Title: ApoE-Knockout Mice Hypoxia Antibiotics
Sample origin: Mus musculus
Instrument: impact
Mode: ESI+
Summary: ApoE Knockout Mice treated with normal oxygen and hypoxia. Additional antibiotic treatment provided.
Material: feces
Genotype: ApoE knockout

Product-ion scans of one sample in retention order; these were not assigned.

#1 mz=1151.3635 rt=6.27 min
Dominant (> 50 %): m/z 184.0743
Major (15–50 %): m/z 782.5687,760.5834
Minor (4–15 %): m/z 784.5767,783.5665,762.5922,761.5850,723.4944,600.5040,599.5001,146.9848
Trace (≤ 4 %): m/z 783.4786,782.4706,757.5609,725.4883,724.4932,578.5168,577.5186,198.0902,185.0762,86.0969

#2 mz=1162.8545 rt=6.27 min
Dominant (> 50 %): m/z 783.5684,782.5649,184.0742
Major (15–50 %): m/z 724.4957,723.4957,600.5095,599.5021,146.9828
Minor (4–15 %): m/z 804.5464,788.5996,786.6068,785.5792,784.5714,782.4376,760.5840,756.5466,723.3997,578.5275,577.5189,198.0926,185.0804,86.0946

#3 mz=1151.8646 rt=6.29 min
Dominant (> 50 %): m/z 184.0743
Major (15–50 %): m/z 782.5656,760.5836
Minor (4–15 %): m/z 783.5701,761.5908,756.5482,724.4963,723.4855,599.5053,185.0766,146.9834
Trace (≤ 4 %): m/z 784.5735,782.4426,762.5947,759.5878,723.3774,600.5015,577.5172,198.0913,186.0807,125.0011,86.0961

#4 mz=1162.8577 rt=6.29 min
Dominant (> 50 %): m/z 782.5684
Major (15–50 %): m/z 784.5733,783.5704,723.4925,599.5028,184.0733,146.9827
Minor (4–15 %): m/z 808.5816,780.5364,761.5880,760.5801,724.5004,625.5027,600.5049,577.5225,198.0906,164.9940
Trace (≤ 4 %): m/z 810.5634,756.5526,723.5789,601.5070,185.0810

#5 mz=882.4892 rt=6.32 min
Dominant (> 50 %): m/z 305.9809
Major (15–50 %): m/z 882.4927
Minor (4–15 %): m/z 880.4996,782.5607,734.3249,723.4874,605.5237,578.5167,577.5365,575.1536,314.0850,308.9885,306.9795,305.9301,284.9988,265.2525,105.1124,104.1069,86.0971,86.0822
Trace (≤ 4 %): m/z 282.2884,246.9268

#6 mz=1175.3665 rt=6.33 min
Dominant (> 50 %): m/z 783.5738,782.5723,184.0741
Major (15–50 %): m/z 810.6033,808.5864,784.5737,723.4910,599.5051,185.0761,146.9824
Minor (4–15 %): m/z 810.5506,806.5424,805.5620,804.5394,760.5824,750.5701,750.5081,749.5107,724.4935,723.4421,600.5117,164.9928

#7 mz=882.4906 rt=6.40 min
Dominant (> 50 %): m/z 305.9796
Major (15–50 %): m/z 882.4922,306.9809
Minor (4–15 %): m/z 749.4081,723.2502,628.2386,604.3604,587.2801,527.1494,401.1777,365.1812,323.9819,303.9893,284.9996,284.0032,283.0187,260.0757,246.9077,205.2337,103.0968,102.0923,86.0913

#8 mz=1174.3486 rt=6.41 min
Dominant (> 50 %): m/z 782.5644,184.0735
Major (15–50 %): m/z 808.5790,806.5682,784.5695,783.5751,723.4943,599.5004,146.9830
Minor (4–15 %): m/z 832.5652,810.6046,809.5940,808.4823,804.5395,795.6465,785.5726,725.4946,724.4954,628.1670,600.5112,577.5150,86.0928

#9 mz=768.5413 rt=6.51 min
Dominant (> 50 %): m/z 184.0738
Major (15–50 %): m/z 146.9819
Minor (4–15 %): m/z 768.5415,761.5862,760.5800,723.4900,599.5015,585.4792,185.0763,125.0006
Trace (≤ 4 %): m/z 710.5205,709.4758,707.4866,603.0098,586.4890,577.5140,563.5088,467.2638,194.0597,149.1413,143.0109,104.1062

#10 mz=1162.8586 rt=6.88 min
Dominant (> 50 %): m/z 782.5665,184.0735
Major (15–50 %): m/z 784.5427,783.5677,723.4889,599.4958,146.9835
Minor (4–15 %): m/z 810.5970,808.5875,786.6035,784.4802,783.4736,760.5794,760.4899,745.4789,724.4998,600.5036,578.5253,577.5173,467.2787,183.0968,86.1025

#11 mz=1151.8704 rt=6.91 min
Dominant (> 50 %): m/z 184.0742
Major (15–50 %): m/z 783.5687,782.5643,760.5803,723.4911,146.9822
Minor (4–15 %): m/z 845.6295,784.5729,782.5048,782.4358,762.5885,761.5869,760.4606,756.5641,724.4910,599.5013,577.5240,185.0752,183.9466,164.9967,87.0976,86.0946

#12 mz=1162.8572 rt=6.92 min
Dominant (> 50 %): m/z 783.5688,782.5656,184.0753
Major (15–50 %): m/z 784.5735,724.4962,723.4935,599.5015,146.9824
Minor (4–15 %): m/z 808.5884,785.5757,782.4205,762.5651,761.5734,760.5918,755.4769,625.5065,601.5085,600.5009,577.5262,185.0755,121.1007,86.0988
